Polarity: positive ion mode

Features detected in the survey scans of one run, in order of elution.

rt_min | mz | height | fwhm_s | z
4.32 | 700.049 | 9.2e3 | 4 | -
4.32 | 571.532 | 8.5e3 | 8 | -
4.32 | 586.209 | 8.4e3 | 4 | -
4.32 | 586.553 | 7.9e3 | 5 | -
4.32 | 602.047 | 7.4e3 | 5 | -
4.33 | 580.694 | 8.7e3 | 8 | -
4.33 | 565.851 | 8.1e3 | 6 | 2
4.34 | 608.381 | 8.0e3 | 10 | -
4.35 | 199.180 | 7.1e4 | 2 | 1
4.36 | 700.839 | 7.7e3 | 3 | -
4.37 | 580.522 | 8.1e3 | 11 | -
4.38 | 412.284 | 3.8e4 | 2 | 1
4.38 | 430.294 | 2.8e4 | 2 | 1
4.38 | 252.633 | 1.9e4 | 2 | -
4.38 | 414.299 | 1.7e4 | 3 | 1
4.38 | 504.263 | 1.2e4 | 2 | -
4.38 | 616.217 | 8.0e3 | 10 | -
4.40 | 261.110 | 9.5e4 | 2 | -
4.40 | 579.860 | 7.5e3 | 11 | -
4.41 | 255.945 | 8.5e3 | 2 | -
4.41 | 572.362 | 7.5e3 | 2 | 3
4.44 | 255.942 | 9.3e3 | 7 | -
4.46 | 638.398 | 7.4e3 | 13 | -
4.47 | 431.182 | 1.4e4 | 3 | 2
4.47 | 579.699 | 7.4e3 | 3 | -
4.47 | 453.336 | 3.1e4 | 3 | 1
4.51 | 232.929 | 7.8e4 | 1 | -
4.51 | 279.094 | 4.6e4 | 1 | -
4.51 | 241.980 | 1.9e4 | 2 | -
4.51 | 188.919 | 1.4e4 | 1 | -
4.51 | 151.033 | 8.0e3 | 1 | -
4.51 | 101.949 | 7.8e3 | 30 | -
4.53 | 352.153 | 8.0e3 | 2 | -
4.53 | 717.205 | 7.4e3 | 2 | -
4.53 | 353.245 | 9.2e3 | 2 | -
4.55 | 255.945 | 8.8e3 | 6 | -
4.61 | 377.229 | 9.2e3 | 3 | 1
4.65 | 250.177 | 1.1e4 | 7 | -
4.66 | 158.154 | 9.5e4 | 3 | 1
4.67 | 361.123 | 8.7e3 | 2 | 2
4.67 | 255.942 | 8.8e3 | 8 | -
4.69 | 400.152 | 1.1e4 | 2 | 1
4.70 | 271.188 | 1.1e4 | 3 | -
4.71 | 143.995 | 2.2e4 | 42 | -
4.72 | 225.195 | 2.8e4 | 2 | -
4.72 | 255.945 | 9.1e3 | 11 | -
4.74 | 366.168 | 2.0e4 | 3 | 1
4.74 | 583.253 | 8.6e3 | 2 | 1
4.77 | 156.041 | 8.8e3 | 120 | -
4.81 | 552.229 | 1.5e4 | 6 | 1
4.82 | 773.191 | 2.0e4 | 3 | 1
4.82 | 771.181 | 1.3e4 | 2 | 1
4.83 | 224.124 | 1.0e5 | 2 | 2
4.83 | 447.244 | 9.0e4 | 2 | 1
4.83 | 244.638 | 8.2e4 | 2 | 2
4.83 | 839.559 | 4.6e4 | 1 | 1
4.83 | 493.248 | 4.0e4 | 2 | 1
4.83 | 235.630 | 3.2e4 | 3 | 2
4.83 | 233.130 | 3.2e4 | 3 | 2
4.83 | 337.251 | 3.1e4 | 2 | 1
4.83 | 428.270 | 2.9e4 | 2 | 2
4.83 | 355.603 | 2.6e4 | 2 | -
4.83 | 488.268 | 2.5e4 | 2 | 1
4.83 | 426.321 | 2.2e4 | 2 | 1
4.83 | 226.628 | 2.1e4 | 2 | 2
4.83 | 855.525 | 1.7e4 | 2 | 1
4.83 | 516.252 | 1.6e4 | 2 | 1
4.83 | 215.119 | 1.5e4 | 2 | -
4.83 | 454.350 | 1.2e4 | 2 | -
4.83 | 465.250 | 1.2e4 | 2 | -
4.83 | 472.290 | 1.0e4 | 2 | -
4.83 | 218.638 | 9.8e3 | 2 | 2
4.83 | 330.664 | 9.1e3 | 2 | -
4.83 | 319.240 | 9.0e3 | 2 | -
4.83 | 782.563 | 8.3e3 | 3 | 1
4.84 | 224.624 | 2.4e4 | 3 | -
4.86 | 309.130 | 3.4e4 | 2 | 1
4.86 | 475.243 | 7.8e3 | 2 | 1
4.90 | 299.183 | 2.9e4 | 2 | 1
4.90 | 414.298 | 7.6e3 | 2 | 1
4.91 | 142.976 | 3.0e4 | 113 | -
4.91 | 128.949 | 1.1e4 | 46 | -
4.91 | 255.942 | 9.2e3 | 3 | -
4.92 | 407.240 | 1.2e4 | 4 | 1
4.92 | 230.246 | 2.8e4 | 2 | -
4.94 | 485.267 | 1.3e4 | 2 | 1
4.94 | 255.945 | 9.5e3 | 3 | -
4.95 | 290.270 | 8.3e4 | 2 | 1
4.97 | 128.019 | 7.9e3 | 79 | -
5.01 | 84.959 | 9.2e4 | 1 | -
5.01 | 344.875 | 8.5e3 | 1 | -
5.02 | 414.299 | 5.4e4 | 2 | 1
5.02 | 167.012 | 1.1e4 | 98 | -
5.02 | 255.942 | 1.0e4 | 3 | -
5.02 | 158.960 | 8.9e3 | 101 | -
5.02 | 488.267 | 8.4e3 | 3 | 1
5.02 | 472.300 | 7.6e3 | 3 | -
5.02 | 432.308 | 7.6e3 | 2 | -
5.02 | 239.966 | 7.4e3 | 51 | -
5.03 | 368.113 | 1.0e4 | 2 | 2
